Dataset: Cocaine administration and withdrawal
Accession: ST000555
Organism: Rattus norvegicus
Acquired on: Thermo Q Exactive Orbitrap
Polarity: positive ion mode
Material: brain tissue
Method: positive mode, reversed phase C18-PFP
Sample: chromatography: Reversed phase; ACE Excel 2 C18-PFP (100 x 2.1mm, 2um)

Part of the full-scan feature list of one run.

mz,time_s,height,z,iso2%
308.3,32,6.2e4,-,-
536.2,32,3.1e4,-,-
176.9,32,8.3e4,-,-
90.5,32,6.5e4,-,-
305.6,32,6.4e4,-,-
467.0,32,4.0e4,-,-
644.2,32,3.0e4,-,-
149.0,32,1.3e5,-,-
304.1,32,9.2e4,-,-
173.0,32,8.3e4,-,-
401.7,32,7.5e4,-,-
161.1,32,7.1e4,-,-
474.5,32,5.6e4,-,-
184.1,32,5.0e4,-,-
580.8,32,5.0e4,-,-
247.9,32,4.9e4,-,-
473.4,32,4.7e4,-,-
544.1,32,4.6e4,-,-
638.8,32,4.4e4,-,-
470.4,32,3.6e4,-,-
288.8,32,3.4e4,-,-
192.8,33,9.1e4,-,-
191.9,33,8.6e4,-,-
402.5,33,8.2e4,1,-
401.5,33,7.6e4,-,-
306.6,33,6.5e4,-,-
332.6,33,6.4e4,-,-
514.8,33,5.3e4,-,-
205.0,33,5.3e4,-,-
513.9,33,4.2e4,-,-
529.0,33,4.1e4,1,-
459.4,33,4.0e4,-,-
160.1,33,4.0e4,-,-
423.8,33,3.9e4,-,-
437.1,33,3.8e4,-,-
624.8,33,3.8e4,-,-
231.0,33,3.7e4,-,-
517.6,33,3.6e4,-,-
543.1,33,3.5e4,-,-
324.2,33,3.5e4,-,-
